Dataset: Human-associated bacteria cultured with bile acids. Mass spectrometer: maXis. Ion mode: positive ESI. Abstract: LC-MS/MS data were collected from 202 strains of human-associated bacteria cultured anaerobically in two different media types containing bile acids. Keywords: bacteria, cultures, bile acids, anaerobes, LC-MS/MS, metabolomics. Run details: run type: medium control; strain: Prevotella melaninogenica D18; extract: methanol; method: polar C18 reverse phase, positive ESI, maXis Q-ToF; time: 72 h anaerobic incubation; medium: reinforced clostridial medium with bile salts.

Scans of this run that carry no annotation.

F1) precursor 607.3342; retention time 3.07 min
<peaks>
136.0600 17.15
155.0665 11.72
183.1364 11.77
185.1535 17.55
213.0751 15.48
213.1488 21.83
230.1028 100.00
231.1067 11.22
337.2175 32.62
365.2127 20.58
</peaks>

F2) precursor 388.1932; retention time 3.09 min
<peaks>
171.1350 100.00
172.1377 13.94
297.1397 24.01
311.1274 15.39
320.1358 26.51
345.6621 20.23
346.6676 27.88
361.6590 27.10
368.6646 37.08
369.1689 16.75
</peaks>

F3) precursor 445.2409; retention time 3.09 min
<peaks>
136.0597 100.00
155.0673 30.42
217.1219 44.09
229.1441 91.21
235.1329 41.14
236.1364 16.31
245.1178 29.52
286.1682 27.15
383.2208 37.21
399.1998 25.49
</peaks>

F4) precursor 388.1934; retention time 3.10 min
<peaks>
120.0634 22.00
171.1350 100.00
177.0880 20.72
199.1309 18.88
297.1266 22.73
320.1378 21.26
361.6541 19.34
368.6651 32.54
369.1672 22.73
384.6560 21.73
</peaks>

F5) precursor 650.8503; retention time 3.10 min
<peaks>
86.0769 9.59
173.1153 12.47
201.1110 24.24
213.0746 11.63
230.1025 100.00
244.1186 9.21
300.1829 32.59
337.2161 18.15
365.2151 21.12
594.3307 12.08
</peaks>

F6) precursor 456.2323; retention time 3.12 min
<peaks>
118.0675 5.63
120.0644 11.13
136.0596 100.00
137.0634 11.88
217.1215 11.93
219.1371 7.05
227.0920 10.64
229.1429 13.53
235.1335 39.72
439.1943 9.09
</peaks>

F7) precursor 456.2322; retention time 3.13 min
<peaks>
86.0762 4.81
91.0357 7.81
120.0647 6.18
136.0607 100.00
137.0642 21.25
217.1218 6.40
235.1334 35.28
383.2186 5.95
405.2051 10.94
439.1881 5.72
</peaks>

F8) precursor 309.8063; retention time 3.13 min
<peaks>
86.0768 43.38
87.0812 20.26
91.0339 30.40
128.0644 18.18
136.0595 100.00
148.0628 13.50
242.0700 13.77
267.0969 13.77
268.1052 17.14
305.1091 13.24
</peaks>

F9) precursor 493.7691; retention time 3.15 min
<peaks>
116.0533 100.00
136.0591 35.84
155.0676 25.68
183.1342 29.17
217.1250 43.97
235.1286 38.75
245.1190 50.49
337.2165 45.29
365.2063 26.42
399.2030 33.67
</peaks>

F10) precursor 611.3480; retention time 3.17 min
<peaks>
86.0763 17.83
169.1196 10.06
197.1160 10.83
245.1033 100.00
246.1051 17.46
296.1879 14.53
342.1759 9.79
395.2596 11.63
583.3228 23.06
584.3314 12.33
</peaks>

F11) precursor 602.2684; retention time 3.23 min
<peaks>
86.0769 45.04
116.0532 30.96
120.0620 22.34
129.0846 31.49
171.0625 43.41
189.0730 54.20
217.1222 100.00
263.1320 34.62
340.1248 34.99
360.1879 33.89
</peaks>

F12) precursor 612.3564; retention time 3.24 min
<peaks>
86.0762 33.52
120.0637 40.33
199.0948 32.96
199.1314 77.34
227.0929 43.65
245.1059 96.68
296.1902 60.79
344.1771 87.65
455.2585 37.94
583.3202 100.00
</peaks>

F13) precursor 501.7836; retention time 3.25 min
<peaks>
136.0576 31.93
155.0656 29.52
185.1516 56.35
213.1490 43.97
217.1205 29.52
229.1426 100.00
233.1149 22.30
245.1237 39.70
261.1101 20.73
383.2210 35.91
</peaks>

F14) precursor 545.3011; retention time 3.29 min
<peaks>
86.0752 22.39
116.0529 28.86
173.1158 100.00
201.1134 33.33
217.1191 30.00
229.1454 59.86
286.1653 24.05
300.1826 49.58
383.2254 88.23
530.2900 25.37
</peaks>

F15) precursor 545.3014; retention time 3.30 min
<peaks>
116.0542 23.99
155.0675 48.75
173.1141 57.52
201.1120 100.00
211.0988 19.91
229.1438 87.30
233.1202 25.07
245.1219 19.12
342.1719 19.91
383.2233 70.07
</peaks>

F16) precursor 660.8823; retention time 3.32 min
<peaks>
86.0763 42.09
197.1159 27.37
199.0959 24.10
227.0920 46.51
229.1067 20.94
296.1885 21.95
344.1753 100.00
395.2585 18.51
455.2644 18.96
583.3260 31.71
</peaks>

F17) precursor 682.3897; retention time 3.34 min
<peaks>
86.0758 30.42
110.0520 25.76
129.0855 18.07
263.1315 47.58
296.1888 20.63
360.1845 100.00
361.1942 32.84
395.2587 18.52
630.3110 18.98
679.8578 19.27
</peaks>

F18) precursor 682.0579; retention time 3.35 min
<peaks>
84.0244 23.46
86.0764 23.78
173.1165 17.32
244.1161 17.48
263.1297 26.29
340.1527 30.40
360.1854 100.00
453.2410 17.80
522.2662 23.30
653.3655 25.83
</peaks>

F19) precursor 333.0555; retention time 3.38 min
<peaks>
108.0269 8.70
130.0482 50.39
167.0756 11.13
170.0540 9.11
194.0205 13.16
243.0527 10.12
245.1137 9.52
264.0673 10.32
273.9200 8.91
333.0559 100.00
</peaks>

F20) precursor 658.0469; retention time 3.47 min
<peaks>
86.0791 22.44
116.0545 19.02
127.0703 17.31
188.0929 16.46
211.1307 16.66
245.1026 100.00
395.2601 18.59
455.2560 34.40
537.2993 17.94
583.3295 24.57
</peaks>

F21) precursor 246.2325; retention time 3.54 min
<peaks>
84.9403 5.76
88.0560 34.96
102.0759 19.38
106.0309 5.35
106.0691 15.89
140.9733 5.11
154.0626 5.60
223.9308 4.95
228.2223 16.38
246.2331 100.00
</peaks>

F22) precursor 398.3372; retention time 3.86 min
<peaks>
98.0786 6.09
180.9515 6.09
243.0444 7.81
250.9403 8.28
253.0758 11.25
281.9154 6.87
303.1269 8.59
386.6884 9.06
396.3132 7.19
398.3384 100.00
</peaks>

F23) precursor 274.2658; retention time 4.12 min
<peaks>
88.0555 8.73
102.0729 14.79
136.8988 7.78
151.0430 8.35
153.0071 8.73
192.9038 8.54
206.9205 9.87
247.0468 8.73
256.2559 11.57
274.2665 100.00
</peaks>

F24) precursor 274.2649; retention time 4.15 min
<peaks>
88.0560 24.72
89.0570 1.78
102.0717 5.62
106.0681 17.47
107.0685 0.82
212.2266 1.16
230.2380 2.46
256.2533 17.15
257.2596 2.13
274.2649 100.00
</peaks>

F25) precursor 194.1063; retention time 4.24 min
<peaks>
76.9057 11.14
99.9989 10.60
107.0334 52.98
128.9295 11.41
133.0417 10.87
135.0286 100.00
153.0470 11.96
167.0187 11.96
170.9515 15.22
171.0282 12.77
</peaks>

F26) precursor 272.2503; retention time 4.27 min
<peaks>
84.9405 30.98
88.0557 82.37
100.0560 46.26
102.0761 60.01
106.0674 100.00
230.2358 26.66
247.0502 26.66
254.2378 39.60
256.2592 37.26
272.2468 23.93
</peaks>

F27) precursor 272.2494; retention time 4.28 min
<peaks>
88.0553 100.00
100.0579 80.08
158.9112 18.21
188.9110 21.09
230.2380 19.08
254.2368 66.16
255.2444 49.12
256.2578 51.46
257.2647 15.61
272.2499 28.32
</peaks>

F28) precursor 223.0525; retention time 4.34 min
<peaks>
91.0369 21.25
136.9146 17.07
176.9663 22.16
190.8863 19.76
190.9875 44.02
191.9912 23.66
194.9735 20.65
196.9648 24.55
207.0208 91.02
208.9981 100.00
</peaks>

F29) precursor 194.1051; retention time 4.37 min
<peaks>
105.0262 14.69
107.0312 63.28
108.0348 9.50
116.9130 12.74
124.0714 8.42
135.0271 100.00
136.0275 16.85
154.9267 7.78
160.9043 7.56
194.1019 20.95
</peaks>

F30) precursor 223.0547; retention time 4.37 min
<peaks>
90.9564 25.46
142.9196 29.71
158.9551 18.87
190.9874 18.87
201.9619 17.92
205.0438 26.88
207.0235 66.02
208.9977 100.00
209.0857 18.40
210.0005 32.54
</peaks>

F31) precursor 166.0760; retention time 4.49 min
<peaks>
77.0177 9.43
84.9398 100.00
95.0315 10.92
102.9514 17.61
103.0368 16.63
120.0644 34.99
122.0045 9.68
125.0548 24.82
130.0577 13.15
137.0733 9.68
</peaks>

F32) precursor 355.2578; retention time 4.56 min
<peaks>
93.0529 34.20
105.0515 32.64
131.0688 46.73
145.0838 37.87
159.1031 38.89
185.1182 33.42
213.1499 56.93
227.1696 40.48
254.1953 42.55
355.2582 100.00
</peaks>

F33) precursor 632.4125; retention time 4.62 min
<peaks>
355.2571 100.00
356.2603 29.20
373.2686 23.40
374.2707 6.86
431.2738 19.48
447.2376 13.73
448.2435 6.84
465.2503 24.23
466.2506 4.77
483.2599 4.82
</peaks>

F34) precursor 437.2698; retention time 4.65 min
<peaks>
147.1009 17.92
161.1198 19.81
318.1050 16.50
355.2605 100.00
356.2588 32.08
409.1846 73.34
410.1688 24.29
427.1870 41.28
428.1811 19.81
434.2872 76.42
</peaks>

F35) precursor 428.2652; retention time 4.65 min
<peaks>
147.1006 3.88
199.1365 2.96
213.1518 4.11
245.1432 4.68
337.2456 3.04
355.2566 100.00
356.2595 28.76
357.2619 4.27
373.2681 6.74
411.2158 4.81
</peaks>

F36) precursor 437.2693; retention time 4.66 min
<peaks>
185.1272 10.47
241.1850 7.89
355.2563 100.00
356.2596 24.51
409.1802 20.84
410.1816 15.55
425.1644 8.10
427.1888 36.18
434.2834 24.95
435.2771 15.33
</peaks>

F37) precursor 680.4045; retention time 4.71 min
<peaks>
355.2566 100.00
356.2568 20.37
373.2647 39.53
374.2685 16.26
410.2505 8.95
428.7707 5.94
437.7674 6.34
465.2506 15.67
623.4056 7.06
632.9199 6.92
</peaks>

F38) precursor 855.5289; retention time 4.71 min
<peaks>
84.0247 8.29
355.2574 10.90
431.2726 29.00
447.2404 52.25
448.2414 11.98
453.2531 30.08
465.2518 53.76
466.2528 12.79
651.8992 12.61
855.5320 100.00
</peaks>

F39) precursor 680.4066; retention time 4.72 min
<peaks>
355.2578 100.00
356.2602 23.40
373.2680 36.67
374.2720 13.21
410.2584 8.15
447.2388 11.62
465.2415 12.90
632.4177 18.64
632.9298 8.38
642.8753 8.07
</peaks>

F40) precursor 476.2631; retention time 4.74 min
<peaks>
337.2484 8.55
355.2573 100.00
356.2582 10.89
357.2625 10.18
373.2730 12.62
431.2741 9.78
432.2791 14.47
447.2370 48.78
465.2473 94.73
466.2541 22.81
</peaks>

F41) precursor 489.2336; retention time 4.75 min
<peaks>
80.9278 30.66
429.2256 30.66
431.2719 100.00
433.2381 38.45
447.2378 79.39
448.2433 33.15
453.2521 70.85
454.2565 29.15
465.2493 67.33
483.2626 27.64
</peaks>

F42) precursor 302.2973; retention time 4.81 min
<peaks>
86.0431 7.71
95.0643 6.95
120.9660 8.65
143.0394 8.83
154.9503 6.95
216.0338 11.28
222.9212 7.33
243.1805 6.95
284.2809 7.52
302.2963 100.00
</peaks>

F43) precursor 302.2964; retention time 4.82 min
<peaks>
82.9257 6.73
88.0556 35.67
88.9869 7.17
182.9192 6.73
230.2439 7.60
240.2560 11.69
258.2662 12.72
263.1152 7.02
284.2823 18.27
302.2962 100.00
</peaks>

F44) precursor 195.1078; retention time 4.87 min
<peaks>
107.0307 56.01
108.0303 5.27
122.0729 5.40
135.0274 100.00
135.1033 5.40
136.0337 14.36
149.0944 5.01
154.0656 8.70
169.1168 5.80
174.9558 5.27
</peaks>

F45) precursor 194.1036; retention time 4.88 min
<peaks>
95.0289 5.96
98.0405 10.78
107.0305 55.18
108.0324 5.39
112.9865 4.82
117.0131 4.97
135.0275 100.00
149.0311 8.65
150.9253 7.37
194.1025 6.10
</peaks>

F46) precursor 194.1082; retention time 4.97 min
<peaks>
85.0128 9.80
102.0023 10.83
107.0313 88.67
108.0335 7.21
131.0316 7.56
132.0567 12.20
135.0290 100.00
153.9341 6.87
165.9149 7.39
194.1052 8.59
</peaks>

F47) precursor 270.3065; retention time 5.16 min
<peaks>
85.0803 1.69
86.0395 1.89
95.0399 1.77
102.1115 8.61
144.9489 2.91
158.0800 1.97
184.1922 2.28
186.2085 35.06
187.2145 6.02
270.3061 100.00
</peaks>

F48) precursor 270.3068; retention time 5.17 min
<peaks>
86.0767 0.94
102.1099 2.55
181.0128 0.90
184.1911 3.82
186.2088 25.10
187.2125 8.73
188.9874 0.97
203.0310 1.44
254.2351 2.01
270.3066 100.00
</peaks>

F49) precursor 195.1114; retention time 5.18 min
<peaks>
81.0481 9.69
98.0427 13.88
103.0052 12.30
107.0324 98.14
108.0712 11.78
133.0571 8.64
135.0276 100.00
136.0311 17.02
152.9349 9.69
176.9945 10.21
</peaks>

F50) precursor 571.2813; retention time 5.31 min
<peaks>
158.9444 8.39
192.9328 12.07
215.1251 11.04
232.8951 11.86
238.8608 9.81
327.1976 9.81
368.8730 10.84
430.9068 8.80
437.1891 100.00
438.1941 13.29
</peaks>

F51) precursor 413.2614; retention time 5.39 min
<peaks>
103.0345 6.40
105.0553 9.91
107.0667 8.39
117.0499 6.10
119.0677 100.00
120.0708 15.55
129.0422 7.62
135.0628 45.26
145.0847 6.71
324.1361 6.40
</peaks>

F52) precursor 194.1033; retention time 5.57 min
<peaks>
77.0182 10.84
105.0138 6.87
107.0297 52.98
113.9206 4.89
135.0284 100.00
136.0334 10.99
140.0428 5.95
177.1401 4.89
</peaks>

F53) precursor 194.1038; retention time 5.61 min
<peaks>
86.9471 7.56
107.0322 78.71
128.8615 6.02
129.0431 9.28
135.0286 100.00
135.0749 5.67
136.0287 15.81
136.9089 7.56
136.9741 7.21
182.1250 9.62
</peaks>

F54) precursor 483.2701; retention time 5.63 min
<peaks>
80.9314 7.27
160.9135 8.40
216.8653 7.43
227.0159 10.34
278.8861 8.89
326.8204 7.92
419.2628 8.24
429.1471 7.27
437.2602 100.00
438.2490 10.66
</peaks>

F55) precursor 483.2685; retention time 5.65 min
<peaks>
90.9629 2.42
146.9791 2.96
193.1863 2.78
232.9027 5.44
282.2607 2.36
436.2447 3.08
437.2604 100.00
438.2601 30.40
439.2657 11.12
455.2574 5.14
</peaks>

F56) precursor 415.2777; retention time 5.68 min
<peaks>
81.0494 3.44
109.0830 3.47
135.1022 4.70
147.1007 3.96
149.1217 3.47
357.2728 9.04
358.2741 6.05
395.2246 3.42
413.2321 5.12
415.2773 100.00
</peaks>

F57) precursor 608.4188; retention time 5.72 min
<peaks>
261.1781 4.84
339.2577 5.76
357.2731 100.00
358.2758 34.23
359.2792 5.33
403.2641 4.65
431.2442 15.25
449.2544 27.98
450.2610 5.93
467.2650 12.83
</peaks>

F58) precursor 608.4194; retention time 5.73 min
<peaks>
215.1658 4.70
357.2721 100.00
358.2750 20.47
403.2655 4.68
412.7748 4.76
431.2440 15.45
432.2456 5.00
449.2552 21.77
450.2575 5.93
467.2686 10.91
</peaks>

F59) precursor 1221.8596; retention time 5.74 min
<peaks>
437.2589 50.88
438.2632 14.42
823.5359 4.86
824.5424 12.82
825.5504 15.28
826.5482 4.57
827.5335 3.22
829.5576 100.00
830.5624 42.55
831.5663 15.38
</peaks>

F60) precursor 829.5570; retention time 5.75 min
<peaks>
415.2776 9.85
416.2737 2.82
417.2823 2.44
437.1877 40.33
437.2597 100.00
438.1901 7.48
438.2632 30.71
455.2757 3.21
757.5204 5.64
829.5670 4.71
</peaks>

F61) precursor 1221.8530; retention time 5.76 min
<peaks>
437.2603 41.80
438.2651 10.52
823.5454 4.70
824.5482 13.78
825.5476 12.78
827.5430 3.03
829.5593 100.00
830.5632 46.29
831.5696 11.61
832.5702 3.07
</peaks>

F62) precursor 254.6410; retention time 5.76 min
<peaks>
81.0504 46.75
91.0326 39.28
95.0666 34.11
121.0832 36.21
177.0726 34.11
178.0814 38.50
197.0887 45.78
198.0973 34.11
225.1199 100.00
234.1269 54.20
</peaks>

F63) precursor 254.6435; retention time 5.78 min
<peaks>
81.0489 24.89
95.0670 16.89
107.0684 21.58
109.0834 15.61
170.0656 14.14
171.0693 18.18
207.1127 18.27
216.1151 39.40
225.1219 100.00
234.1255 33.89
</peaks>

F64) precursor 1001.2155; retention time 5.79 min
<peaks>
357.2715 14.44
599.4201 4.36
608.4191 100.00
608.9213 61.33
609.4223 39.99
609.9275 9.08
610.4224 5.34
610.9305 2.71
823.5429 8.76
824.5309 3.56
</peaks>

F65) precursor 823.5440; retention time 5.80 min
<peaks>
431.2444 40.28
433.2513 13.57
433.2901 14.00
437.1876 23.23
437.2571 77.00
449.2568 55.91
467.2644 17.48
627.3978 17.70
627.8962 10.64
823.5461 100.00
</peaks>

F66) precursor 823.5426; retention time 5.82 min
<peaks>
415.2769 23.06
431.2588 22.95
432.2826 8.46
433.2825 10.43
437.2607 100.00
438.2598 10.43
449.2572 49.58
467.2675 30.00
627.3941 19.81
823.5488 79.59
</peaks>

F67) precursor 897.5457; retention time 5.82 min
<peaks>
422.9020 9.30
437.2640 11.74
500.2491 8.48
503.2123 11.74
613.3707 8.15
851.4645 11.25
851.5428 100.00
852.5478 32.96
853.5332 15.33
854.6011 10.60
</peaks>

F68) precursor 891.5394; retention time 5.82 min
<peaks>
432.2442 9.39
437.2573 100.00
438.2729 13.13
495.2233 11.43
500.2566 23.03
501.2557 8.87
613.1663 11.43
845.5254 57.86
846.5265 13.13
851.5468 37.55
</peaks>

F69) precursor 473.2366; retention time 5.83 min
<peaks>
80.9284 32.15
243.0095 11.83
395.2161 12.23
413.2378 18.35
415.2787 100.00
416.2790 28.20
431.2433 42.21
437.2541 15.78
449.2531 58.40
467.2679 16.56
</peaks>

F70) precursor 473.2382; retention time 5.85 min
<peaks>
80.9293 41.94
82.9243 20.28
140.0513 37.50
395.2285 30.57
413.2279 57.23
415.2760 100.00
431.2430 51.95
437.2610 35.01
449.2482 38.06
467.2705 18.88
</peaks>

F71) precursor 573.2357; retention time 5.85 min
<peaks>
207.1172 5.67
431.2579 10.63
437.2584 100.00
438.2674 14.59
438.3561 10.34
449.2451 6.09
468.0805 6.94
495.2224 6.37
505.2525 7.23
507.2194 8.07
</peaks>

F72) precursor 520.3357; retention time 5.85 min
<peaks>
86.0792 15.45
104.0877 26.46
184.0613 54.20
413.2251 21.73
431.2408 76.17
432.2468 19.78
449.2533 100.00
450.2643 26.17
467.2636 46.09
468.2678 27.44
</peaks>

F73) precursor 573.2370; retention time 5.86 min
<peaks>
194.9178 5.96
221.1467 6.46
236.1515 6.21
304.9045 5.45
437.2592 100.00
438.2647 36.62
455.2612 5.20
492.7539 5.70
505.2531 10.77
531.1926 5.32
</peaks>

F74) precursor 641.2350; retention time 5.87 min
<peaks>
80.9276 9.97
225.0176 8.92
416.2892 17.14
437.2588 100.00
438.2805 16.61
505.2477 16.26
506.2434 9.09
529.1702 10.84
535.2264 9.09
573.2394 15.21
</peaks>

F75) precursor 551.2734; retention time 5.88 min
<peaks>
158.9003 6.64
265.1031 7.04
398.1822 6.64
432.5023 7.72
433.2879 6.10
437.2626 100.00
438.2639 50.39
439.2767 13.01
473.7117 6.10
489.2030 6.37
</peaks>

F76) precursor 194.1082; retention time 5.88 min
<peaks>
76.9088 6.97
79.0328 6.54
107.0300 73.00
129.9367 6.32
135.0285 100.00
136.0318 6.76
194.1055 20.04
</peaks>

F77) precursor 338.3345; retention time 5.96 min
<peaks>
79.0337 19.06
83.0653 100.00
95.0661 54.93
97.0436 20.79
100.0565 25.24
107.0675 42.58
111.0616 25.00
111.1000 32.42
114.0761 19.56
135.0986 38.11
</peaks>

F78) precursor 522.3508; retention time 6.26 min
<peaks>
86.0727 9.28
104.0877 19.26
124.9832 16.81
171.0996 9.63
184.0594 100.00
185.0604 10.86
186.8713 9.81
252.8883 10.16
339.2900 21.89
453.2703 9.81
</peaks>

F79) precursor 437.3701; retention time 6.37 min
<peaks>
128.9379 100.00
162.9919 47.36
164.9116 46.30
174.9404 51.58
174.9577 95.76
178.9696 43.15
181.0875 49.48
263.2130 50.52
305.1115 43.15
327.2612 44.21
</peaks>

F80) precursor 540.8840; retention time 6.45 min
<peaks>
90.9582 12.99
114.0370 9.80
184.8768 9.11
200.9407 100.00
234.9171 13.89
252.8727 10.71
301.1239 18.68
311.2949 9.56
493.0662 9.11
514.4214 9.34
</peaks>

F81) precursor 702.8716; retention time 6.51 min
<peaks>
90.9586 45.87
127.0559 9.17
129.9749 12.16
158.9503 21.11
226.9397 100.00
360.2115 12.61
360.3185 13.31
379.2152 10.32
498.8209 10.55
498.8930 10.78
</peaks>

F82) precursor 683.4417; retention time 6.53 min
<peaks>
90.9645 60.23
93.0499 59.03
158.9489 74.68
174.9318 65.06
261.1042 62.63
294.8488 100.00
296.9853 57.83
323.1715 66.24
394.9193 59.03
530.8852 56.62
</peaks>

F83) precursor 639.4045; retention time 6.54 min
<peaks>
128.9371 9.09
158.9513 10.02
200.9420 21.68
226.9388 33.79
256.9704 14.92
301.1335 10.25
437.2556 9.09
505.2539 13.76
617.3618 10.25
639.4064 100.00
</peaks>

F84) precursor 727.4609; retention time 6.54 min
<peaks>
90.9592 10.42
193.9852 8.83
222.9276 7.07
226.9402 16.26
252.8724 14.84
388.8744 8.31
477.2088 8.31
506.2395 9.36
530.8467 9.01
727.4584 100.00
</peaks>

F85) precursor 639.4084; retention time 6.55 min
<peaks>
118.9584 7.34
127.0201 6.61
174.9393 5.75
198.2131 5.75
264.9238 5.87
268.1108 5.39
296.1405 6.61
301.1331 7.22
305.1328 5.51
639.4070 100.00
</peaks>

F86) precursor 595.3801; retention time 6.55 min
<peaks>
184.8764 15.34
213.0505 9.52
252.8655 34.57
280.9086 8.93
310.9190 8.35
320.8567 16.31
409.1017 11.65
427.2287 8.54
511.0583 8.35
595.3809 100.00
</peaks>

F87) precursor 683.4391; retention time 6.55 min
<peaks>
174.9380 15.78
200.9397 19.45
242.9270 12.48
247.9457 9.17
355.2590 10.64
410.9079 10.27
437.1855 9.54
456.9451 8.44
481.1851 11.01
683.4359 100.00
</peaks>

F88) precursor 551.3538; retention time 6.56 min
<peaks>
187.0831 8.98
199.0871 6.04
210.0335 6.04
242.8426 5.88
243.2176 7.74
281.1382 7.59
282.9956 6.35
345.2378 8.20
437.2567 8.36
551.3549 100.00
</peaks>

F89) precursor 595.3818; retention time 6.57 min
<peaks>
128.9393 21.88
140.0714 11.58
181.0125 8.45
184.8757 32.91
252.8685 21.14
312.3186 11.40
320.8566 12.68
352.9037 9.19
367.1613 13.05
595.3796 100.00
</peaks>

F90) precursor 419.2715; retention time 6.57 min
<peaks>
80.9274 10.74
83.0440 11.00
90.9571 8.44
149.0027 11.25
172.1434 11.77
256.2267 8.70
329.1826 10.49
350.2727 11.25
361.3241 11.00
419.2690 100.00
</peaks>

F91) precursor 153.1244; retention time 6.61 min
<peaks>
82.0433 5.77
84.0237 5.01
96.0626 21.24
111.0724 5.77
125.0901 28.83
127.0693 5.31
137.0917 7.43
153.1228 100.00
</peaks>

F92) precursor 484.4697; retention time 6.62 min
<peaks>
102.0735 12.65
228.2216 100.00
246.2299 14.83
255.2222 18.60
256.2531 35.77
283.2532 66.70
284.2566 9.88
311.2834 11.48
437.2605 13.95
484.4685 61.18
</peaks>

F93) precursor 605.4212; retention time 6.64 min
<peaks>
128.9365 7.80
158.9486 8.11
191.1196 4.43
196.1622 4.64
200.9417 100.00
252.8804 4.85
329.0766 4.64
352.8380 4.64
423.9096 4.53
605.4210 29.39
</peaks>

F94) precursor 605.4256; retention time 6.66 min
<peaks>
90.9581 8.84
174.9409 8.70
200.9426 100.00
226.9403 13.66
264.9186 6.96
288.1490 7.23
325.1688 8.17
336.9174 9.37
603.3618 7.50
605.4299 49.54
</peaks>

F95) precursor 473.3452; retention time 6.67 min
<peaks>
109.0812 12.50
132.9718 9.38
175.9657 9.82
200.9387 39.72
202.9454 7.59
226.9425 11.16
228.0909 6.25
398.1724 7.81
436.2066 6.48
473.3462 100.00
</peaks>

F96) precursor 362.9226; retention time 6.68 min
<peaks>
84.0689 6.29
85.0817 6.45
90.9582 100.00
107.0487 6.29
134.0536 8.06
151.0440 7.74
158.9511 22.09
226.9398 12.26
275.1668 11.45
309.1069 7.10
</peaks>

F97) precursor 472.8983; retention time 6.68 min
<peaks>
82.9243 12.80
90.9586 14.80
162.0376 17.21
162.8901 15.60
184.8769 16.00
189.0089 15.60
200.9388 100.00
202.9442 13.61
214.9669 14.80
291.0497 14.80
</peaks>

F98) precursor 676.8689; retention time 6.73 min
<peaks>
158.9529 9.39
200.9406 100.00
223.0333 4.70
226.9412 10.74
268.9339 6.15
336.9208 17.79
402.9691 4.47
428.8200 4.36
454.1332 4.47
536.4504 5.15
</peaks>

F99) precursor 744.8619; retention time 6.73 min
<peaks>
200.9405 100.00
270.9652 7.69
336.9243 27.22
348.9021 6.10
402.9015 6.23
404.8275 20.39
404.9114 9.89
499.1536 8.67
741.4604 6.10
742.4783 16.72
</peaks>

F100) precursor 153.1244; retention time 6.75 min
<peaks>
96.0624 4.67
98.0640 7.85
99.0700 3.82
110.0529 4.56
111.0723 10.93
112.0812 6.57
123.0313 4.03
137.0915 4.67
138.0990 4.03
153.1232 100.00
</peaks>
